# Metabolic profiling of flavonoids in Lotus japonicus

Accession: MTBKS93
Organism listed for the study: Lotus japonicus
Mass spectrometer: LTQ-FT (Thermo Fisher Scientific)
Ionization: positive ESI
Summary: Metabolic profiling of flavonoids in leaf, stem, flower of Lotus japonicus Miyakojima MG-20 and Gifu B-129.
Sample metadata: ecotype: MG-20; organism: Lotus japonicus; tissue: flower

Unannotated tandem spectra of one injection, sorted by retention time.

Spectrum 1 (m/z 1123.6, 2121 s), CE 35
863.5 [3]
864.5 [2]
898.6 [2]
899.6 [1]
948.7 [1]
994.6 [7]
995.6 [4]
1037.6 [3]
1038.6 [3]
1039.7 [1]
1062.8 [1]
1065.6 [100]
1066.6 [59]
1067.7 [19]
1095.6 [3]
1096.6 [2]
1105.6 [21]
1106.7 [15]
1107.7 [5]

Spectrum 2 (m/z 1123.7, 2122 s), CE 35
863.7 [3]
881.5 [1]
898.6 [2]
949.7 [1]
994.6 [7]
995.7 [5]
996.9 [1]
1037.7 [3]
1038.7 [2]
1061.6 [2]
1065.6 [100]
1066.6 [59]
1067.7 [22]
1095.6 [3]
1096.7 [2]
1105.6 [25]
1106.7 [15]
1107.7 [7]

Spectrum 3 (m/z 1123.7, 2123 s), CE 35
767.5 [1]
863.5 [3]
864.5 [2]
881.7 [1]
898.6 [2]
994.6 [8]
995.6 [5]
996.7 [2]
1037.7 [4]
1038.5 [3]
1061.7 [2]
1065.6 [100]
1066.7 [63]
1067.8 [17]
1095.7 [4]
1096.6 [2]
1105.7 [25]
1106.7 [17]
1107.8 [6]

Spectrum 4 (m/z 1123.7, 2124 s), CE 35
863.4 [2]
881.5 [2]
898.7 [1]
948.5 [2]
994.6 [7]
995.6 [5]
996.6 [1]
1037.6 [4]
1038.6 [2]
1039.7 [1]
1061.7 [2]
1062.7 [1]
1065.7 [100]
1066.6 [58]
1067.6 [22]
1077.7 [1]
1095.6 [4]
1096.7 [3]
1105.7 [22]
1106.7 [19]
1107.7 [6]

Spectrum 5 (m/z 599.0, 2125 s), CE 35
431.1 [1]
435.3 [1]
461.1 [21]
479.0 [10]
485.2 [5]
515.0 [4]
527.1 [9]
545.1 [9]
563.1 [100]
581.0 [74]
581.7 [1]

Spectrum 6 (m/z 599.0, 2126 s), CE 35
419.1 [1]
431.2 [2]
435.2 [1]
461.1 [21]
479.1 [13]
485.2 [5]
515.0 [4]
527.1 [12]
545.0 [9]
563.1 [100]
581.0 [83]

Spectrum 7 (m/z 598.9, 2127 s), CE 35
419.1 [1]
431.1 [1]
461.1 [18]
479.1 [12]
485.0 [5]
509.3 [1]
515.0 [4]
527.2 [10]
545.1 [10]
563.1 [100]
581.1 [79]

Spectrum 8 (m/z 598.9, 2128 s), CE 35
419.1 [2]
431.1 [2]
435.3 [1]
443.1 [1]
461.2 [24]
479.1 [12]
485.2 [6]
515.0 [4]
527.2 [10]
545.1 [9]
563.1 [100]
581.0 [81]

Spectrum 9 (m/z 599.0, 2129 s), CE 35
419.1 [1]
431.2 [2]
435.1 [2]
437.1 [1]
461.2 [23]
479.0 [11]
485.1 [6]
515.1 [5]
527.1 [12]
545.2 [9]
563.1 [100]
581.0 [81]

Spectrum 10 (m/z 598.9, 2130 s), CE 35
419.1 [3]
431.2 [2]
435.1 [2]
437.1 [1]
461.1 [25]
479.0 [10]
485.2 [5]
515.1 [5]
527.1 [12]
545.1 [10]
563.1 [100]
581.0 [85]

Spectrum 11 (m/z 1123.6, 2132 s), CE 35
863.4 [3]
864.5 [1]
881.5 [1]
898.5 [2]
899.7 [1]
948.7 [1]
949.7 [1]
994.6 [7]
995.6 [7]
996.6 [1]
1037.6 [3]
1038.6 [4]
1039.6 [1]
1061.6 [1]
1065.6 [100]
1066.6 [64]
1067.7 [16]
1095.7 [3]
1096.8 [2]
1105.7 [26]
1106.6 [15]
1107.7 [6]

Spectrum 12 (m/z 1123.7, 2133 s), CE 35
852.8 [1]
863.5 [2]
864.7 [1]
898.7 [2]
994.5 [7]
995.6 [5]
996.6 [1]
1037.7 [4]
1038.6 [2]
1039.5 [1]
1061.8 [2]
1065.6 [100]
1066.6 [57]
1067.7 [21]
1095.6 [2]
1096.7 [2]
1105.7 [22]
1106.7 [15]
1107.7 [6]

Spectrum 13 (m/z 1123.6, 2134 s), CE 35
863.4 [3]
864.4 [3]
898.5 [2]
948.5 [1]
966.5 [1]
994.6 [9]
995.7 [4]
996.6 [1]
1021.7 [1]
1037.6 [4]
1038.7 [2]
1061.8 [2]
1065.6 [100]
1066.6 [66]
1067.7 [21]
1095.6 [4]
1096.7 [3]
1105.6 [25]
1106.6 [18]
1107.7 [7]

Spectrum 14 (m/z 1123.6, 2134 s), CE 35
767.5 [1]
863.4 [2]
864.6 [1]
882.6 [1]
898.6 [2]
899.6 [2]
948.5 [1]
949.3 [1]
994.5 [8]
995.6 [5]
996.7 [2]
1037.7 [4]
1038.6 [3]
1061.8 [2]
1062.9 [1]
1065.7 [100]
1066.7 [61]
1067.7 [16]
1095.7 [3]
1096.7 [3]
1105.7 [26]
1106.7 [16]
1107.7 [6]

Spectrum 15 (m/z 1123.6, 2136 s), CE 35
863.6 [3]
864.7 [1]
881.6 [1]
898.7 [2]
967.7 [1]
994.6 [8]
995.5 [4]
996.6 [1]
1037.6 [3]
1038.6 [2]
1039.8 [1]
1061.8 [1]
1065.6 [100]
1066.7 [64]
1067.8 [20]
1078.6 [1]
1095.5 [3]
1096.6 [2]
1105.6 [21]
1106.7 [18]
1107.7 [4]

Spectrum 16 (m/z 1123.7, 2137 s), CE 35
768.5 [1]
785.4 [1]
863.6 [2]
864.6 [1]
881.4 [1]
898.5 [2]
899.5 [1]
948.5 [2]
994.6 [9]
995.6 [4]
996.7 [1]
1037.6 [2]
1038.7 [2]
1039.6 [2]
1061.7 [1]
1062.8 [1]
1065.6 [100]
1066.6 [58]
1067.6 [19]
1095.6 [3]
1096.6 [3]
1105.6 [22]
1106.6 [16]
1107.7 [7]

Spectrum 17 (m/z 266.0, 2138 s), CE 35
238.0 [1]
249.0 [100]
255.8 [3]
256.8 [1]

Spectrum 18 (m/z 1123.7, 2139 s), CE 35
863.4 [3]
864.6 [2]
898.6 [2]
948.6 [1]
994.6 [8]
995.6 [4]
1037.7 [3]
1038.6 [2]
1061.7 [2]
1065.6 [100]
1066.7 [56]
1067.7 [16]
1095.6 [3]
1096.7 [2]
1105.7 [23]
1106.7 [15]
1107.8 [5]

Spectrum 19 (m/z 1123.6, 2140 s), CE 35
863.5 [2]
898.8 [2]
966.6 [1]
994.6 [6]
995.7 [4]
996.8 [1]
1037.6 [2]
1038.6 [2]
1065.6 [100]
1066.6 [55]
1067.7 [18]
1095.6 [3]
1096.6 [2]
1105.7 [23]
1106.6 [16]
1107.6 [5]

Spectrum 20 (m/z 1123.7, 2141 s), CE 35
863.4 [3]
881.6 [1]
898.5 [2]
948.5 [1]
994.6 [8]
995.5 [6]
996.7 [2]
1037.7 [3]
1038.8 [2]
1061.8 [1]
1065.6 [100]
1066.6 [65]
1067.6 [22]
1095.7 [3]
1096.7 [1]
1105.7 [24]
1106.7 [18]
1107.6 [6]

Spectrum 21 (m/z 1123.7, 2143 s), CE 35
863.6 [2]
864.5 [1]
898.5 [1]
899.6 [1]
911.6 [1]
948.8 [2]
994.5 [6]
995.7 [4]
996.6 [2]
1037.6 [4]
1038.6 [2]
1061.7 [2]
1065.7 [100]
1066.7 [64]
1067.7 [18]
1095.6 [4]
1096.6 [2]
1105.7 [23]
1106.7 [15]
1107.8 [5]

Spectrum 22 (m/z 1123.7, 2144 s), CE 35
863.5 [2]
864.5 [1]
898.5 [2]
899.6 [1]
948.7 [1]
994.6 [9]
995.6 [5]
996.7 [2]
1037.6 [3]
1038.6 [2]
1039.6 [1]
1061.7 [1]
1062.7 [1]
1065.6 [100]
1066.7 [58]
1067.8 [17]
1095.7 [4]
1096.7 [2]
1105.6 [24]
1106.6 [16]
1107.6 [5]

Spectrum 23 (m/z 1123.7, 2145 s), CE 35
863.5 [3]
864.5 [1]
898.8 [1]
948.6 [1]
949.7 [1]
994.6 [5]
995.6 [5]
996.8 [1]
1037.7 [4]
1038.6 [3]
1061.8 [2]
1065.6 [100]
1066.6 [65]
1067.7 [19]
1095.7 [4]
1096.7 [3]
1097.7 [1]
1105.7 [24]
1106.7 [13]
1107.7 [5]

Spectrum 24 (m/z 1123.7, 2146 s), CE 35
863.5 [3]
864.5 [1]
898.5 [1]
899.6 [1]
994.6 [8]
995.7 [4]
996.7 [1]
1037.6 [3]
1038.6 [2]
1061.7 [1]
1065.7 [100]
1066.7 [59]
1067.7 [18]
1095.6 [4]
1096.7 [2]
1105.7 [21]
1106.7 [15]
1107.7 [4]

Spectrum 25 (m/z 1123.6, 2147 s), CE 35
863.6 [3]
864.6 [1]
898.5 [1]
899.7 [1]
948.7 [1]
994.6 [8]
995.6 [4]
996.6 [1]
1037.7 [4]
1038.7 [3]
1061.8 [1]
1065.6 [100]
1066.6 [58]
1067.6 [18]
1095.6 [3]
1096.7 [2]
1105.6 [26]
1106.7 [14]
1107.7 [4]

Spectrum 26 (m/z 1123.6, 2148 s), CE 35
863.4 [3]
864.4 [1]
898.5 [2]
948.6 [1]
994.6 [8]
995.6 [5]
1037.6 [3]
1038.7 [2]
1061.7 [2]
1062.8 [1]
1065.6 [100]
1066.6 [64]
1067.6 [21]
1095.7 [4]
1096.7 [2]
1105.7 [22]
1106.6 [16]
1107.7 [4]

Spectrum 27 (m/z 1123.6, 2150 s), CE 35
863.4 [2]
864.4 [1]
898.6 [1]
948.6 [2]
994.6 [8]
995.6 [4]
996.7 [1]
1037.7 [3]
1038.7 [3]
1061.8 [1]
1062.8 [1]
1065.6 [100]
1066.6 [57]
1067.7 [18]
1095.7 [3]
1096.6 [2]
1097.7 [1]
1105.7 [24]
1106.7 [14]
1107.7 [5]

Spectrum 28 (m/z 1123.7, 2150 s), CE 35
767.6 [1]
863.6 [2]
898.6 [1]
899.7 [1]
911.8 [1]
948.6 [2]
994.5 [7]
995.5 [5]
1037.6 [3]
1038.6 [2]
1039.6 [1]
1061.6 [2]
1062.6 [1]
1065.7 [100]
1066.7 [67]
1067.7 [19]
1095.6 [3]
1096.7 [3]
1105.7 [22]
1106.7 [14]
1107.7 [5]

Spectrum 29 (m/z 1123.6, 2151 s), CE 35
863.5 [2]
864.5 [1]
898.6 [2]
994.5 [7]
995.6 [4]
1037.7 [4]
1038.7 [2]
1061.6 [1]
1065.6 [100]
1066.6 [59]
1067.7 [20]
1095.6 [4]
1096.6 [3]
1105.7 [22]
1106.7 [15]
1107.7 [5]

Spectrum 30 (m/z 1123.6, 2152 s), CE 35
863.5 [2]
864.5 [1]
881.5 [1]
898.5 [2]
949.7 [1]
994.6 [5]
995.6 [4]
1037.7 [3]
1038.7 [3]
1039.7 [1]
1065.6 [100]
1066.6 [64]
1067.7 [18]
1095.6 [3]
1096.6 [2]
1105.6 [26]
1106.6 [16]
1107.7 [4]

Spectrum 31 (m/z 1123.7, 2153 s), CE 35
863.5 [1]
864.5 [2]
881.6 [1]
898.4 [1]
948.6 [1]
994.6 [7]
995.6 [4]
1037.6 [3]
1038.6 [2]
1039.7 [1]
1061.6 [1]
1062.8 [1]
1065.7 [100]
1066.6 [56]
1067.6 [18]
1095.8 [3]
1096.7 [1]
1097.6 [1]
1105.7 [20]
1106.7 [13]
1107.7 [6]

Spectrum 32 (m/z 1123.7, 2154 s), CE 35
863.4 [2]
864.5 [2]
881.4 [1]
898.8 [1]
994.6 [7]
995.7 [5]
1037.7 [4]
1038.6 [2]
1039.8 [1]
1065.7 [100]
1066.7 [60]
1067.7 [18]
1095.7 [5]
1096.7 [2]
1105.7 [26]
1106.7 [14]
1107.8 [5]

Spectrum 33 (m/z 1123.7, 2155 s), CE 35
863.4 [3]
864.5 [1]
898.6 [2]
949.7 [2]
994.6 [8]
995.6 [4]
996.7 [2]
1037.6 [4]
1038.6 [3]
1061.7 [1]
1065.6 [100]
1066.6 [59]
1067.7 [19]
1095.5 [3]
1096.7 [2]
1105.6 [25]
1106.7 [15]
1107.7 [6]

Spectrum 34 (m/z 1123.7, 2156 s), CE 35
863.4 [3]
864.5 [1]
898.7 [1]
899.6 [2]
948.5 [2]
949.7 [1]
994.6 [8]
995.6 [4]
996.6 [2]
1037.6 [4]
1038.6 [3]
1065.6 [100]
1066.6 [61]
1067.6 [19]
1095.6 [4]
1096.6 [2]
1105.7 [26]
1106.6 [14]
1107.7 [5]

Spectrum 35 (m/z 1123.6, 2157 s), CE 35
863.5 [3]
864.5 [1]
881.4 [1]
898.5 [1]
948.5 [1]
994.6 [7]
995.7 [3]
996.8 [1]
1037.6 [3]
1038.7 [3]
1061.9 [1]
1062.6 [1]
1065.7 [100]
1066.7 [61]
1067.7 [16]
1095.6 [5]
1096.7 [3]
1105.7 [22]
1106.7 [14]
1107.7 [5]

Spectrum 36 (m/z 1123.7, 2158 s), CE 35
863.5 [3]
864.6 [2]
898.5 [1]
948.6 [1]
949.7 [1]
994.6 [7]
995.6 [4]
996.8 [2]
1037.6 [3]
1038.6 [2]
1061.6 [2]
1065.6 [100]
1066.7 [56]
1067.7 [19]
1095.6 [3]
1096.7 [1]
1105.7 [21]
1106.7 [15]
1107.8 [6]

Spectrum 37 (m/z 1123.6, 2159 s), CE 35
863.4 [4]
882.6 [1]
898.6 [2]
994.6 [9]
995.6 [4]
996.7 [1]
1037.7 [4]
1038.6 [3]
1039.7 [1]
1065.6 [100]
1066.7 [62]
1067.7 [18]
1095.6 [3]
1096.7 [2]
1097.8 [1]
1105.7 [23]
1106.7 [18]
1107.8 [5]

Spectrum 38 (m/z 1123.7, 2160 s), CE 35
863.5 [2]
864.6 [1]
898.6 [1]
994.5 [9]
995.6 [4]
996.7 [1]
1037.6 [3]
1038.6 [3]
1061.6 [1]
1062.8 [1]
1065.6 [100]
1066.6 [58]
1067.6 [18]
1095.6 [2]
1096.7 [3]
1105.7 [23]
1106.6 [13]
1107.7 [5]

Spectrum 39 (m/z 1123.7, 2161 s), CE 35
863.6 [2]
864.6 [1]
898.6 [1]
948.7 [1]
994.6 [7]
995.6 [4]
1037.7 [3]
1038.6 [2]
1061.7 [1]
1065.6 [100]
1066.7 [54]
1067.7 [20]
1079.1 [1]
1095.6 [4]
1096.8 [2]
1105.6 [24]
1106.7 [14]
1107.7 [4]

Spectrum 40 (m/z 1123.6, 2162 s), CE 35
863.9 [1]
864.6 [1]
881.4 [1]
898.5 [2]
899.6 [1]
948.8 [1]
994.6 [7]
995.6 [6]
1037.8 [3]
1038.8 [3]
1039.8 [1]
1061.7 [1]
1062.8 [1]
1065.6 [100]
1066.7 [54]
1067.7 [19]
1095.7 [4]
1096.8 [2]
1105.7 [23]
1106.7 [13]
1107.8 [4]

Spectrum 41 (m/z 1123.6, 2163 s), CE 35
863.6 [3]
881.7 [1]
898.6 [2]
899.7 [1]
948.6 [1]
949.6 [1]
966.6 [1]
994.6 [7]
995.6 [4]
996.6 [1]
1037.6 [3]
1038.6 [3]
1039.6 [1]
1061.7 [2]
1065.7 [100]
1066.7 [62]
1067.6 [19]
1095.6 [3]
1096.7 [2]
1105.7 [24]
1106.7 [16]
1107.7 [6]

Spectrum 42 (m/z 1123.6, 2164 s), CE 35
863.4 [2]
898.8 [2]
994.6 [7]
995.6 [6]
996.8 [1]
1037.6 [3]
1038.7 [3]
1039.7 [1]
1061.8 [1]
1065.6 [100]
1066.6 [63]
1067.7 [19]
1095.7 [4]
1096.7 [2]
1105.6 [23]
1106.6 [18]
1107.6 [6]

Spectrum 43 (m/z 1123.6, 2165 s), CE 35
863.4 [3]
864.6 [1]
898.5 [1]
948.7 [2]
994.6 [8]
995.6 [4]
996.5 [1]
1037.7 [4]
1038.6 [3]
1039.6 [1]
1061.7 [2]
1062.9 [2]
1065.6 [100]
1066.6 [59]
1067.6 [19]
1095.7 [3]
1096.7 [3]
1105.7 [26]
1106.7 [15]
1107.6 [5]

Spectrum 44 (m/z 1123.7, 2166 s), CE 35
863.4 [2]
898.6 [2]
949.7 [1]
994.6 [9]
995.6 [5]
996.6 [2]
1037.5 [3]
1038.6 [3]
1039.6 [1]
1061.9 [1]
1062.8 [1]
1065.6 [100]
1066.6 [63]
1067.7 [21]
1095.5 [3]
1096.8 [2]
1105.6 [26]
1106.6 [16]
1107.7 [6]

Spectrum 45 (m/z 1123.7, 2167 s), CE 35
863.6 [2]
864.5 [1]
881.4 [1]
898.6 [2]
948.6 [1]
994.6 [7]
995.5 [5]
1037.6 [4]
1038.7 [3]
1039.7 [1]
1061.6 [2]
1062.7 [1]
1065.6 [100]
1066.6 [69]
1067.7 [20]
1095.6 [3]
1096.8 [2]
1105.7 [26]
1106.7 [14]
1107.7 [7]

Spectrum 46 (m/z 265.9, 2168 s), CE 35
247.0 [1]
249.1 [100]

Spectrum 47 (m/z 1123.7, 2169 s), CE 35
863.5 [3]
864.5 [1]
881.6 [1]
898.6 [2]
899.7 [1]
948.6 [1]
994.7 [7]
995.6 [4]
1037.7 [4]
1038.6 [3]
1061.8 [1]
1065.6 [100]
1066.6 [66]
1067.7 [20]
1095.6 [3]
1096.6 [3]
1105.6 [23]
1106.7 [14]
1107.8 [5]

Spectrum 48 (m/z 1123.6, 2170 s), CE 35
863.6 [2]
864.5 [2]
898.5 [1]
948.7 [1]
994.6 [9]
995.6 [4]
996.7 [1]
1037.7 [3]
1038.7 [2]
1061.7 [1]
1062.6 [1]
1065.6 [100]
1066.7 [62]
1067.6 [16]
1095.6 [4]
1096.6 [1]
1097.8 [1]
1105.6 [23]
1106.7 [13]
1107.8 [7]

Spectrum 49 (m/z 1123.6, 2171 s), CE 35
863.4 [3]
864.6 [2]
881.6 [1]
898.6 [2]
948.6 [2]
994.7 [4]
995.7 [5]
996.8 [2]
1037.7 [3]
1038.6 [3]
1061.8 [2]
1062.7 [1]
1065.7 [100]
1066.7 [61]
1067.6 [21]
1095.6 [5]
1096.6 [2]
1105.6 [26]
1106.7 [16]
1107.8 [5]

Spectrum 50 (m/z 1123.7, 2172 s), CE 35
856.6 [1]
864.6 [2]
881.4 [1]
898.5 [2]
948.6 [1]
994.6 [7]
995.7 [4]
996.6 [1]
1021.8 [1]
1037.6 [3]
1038.7 [3]
1039.6 [1]
1061.7 [3]
1065.6 [100]
1066.6 [58]
1067.7 [22]
1095.6 [4]
1096.7 [2]
1105.6 [27]
1106.7 [19]
1107.8 [4]

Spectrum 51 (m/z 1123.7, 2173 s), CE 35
863.5 [2]
864.6 [1]
898.5 [2]
948.6 [1]
994.6 [8]
995.6 [3]
996.6 [2]
1037.7 [4]
1038.7 [3]
1061.8 [1]
1065.7 [100]
1066.6 [60]
1067.7 [19]
1095.7 [3]
1096.7 [3]
1105.7 [26]
1106.7 [15]
1107.6 [5]
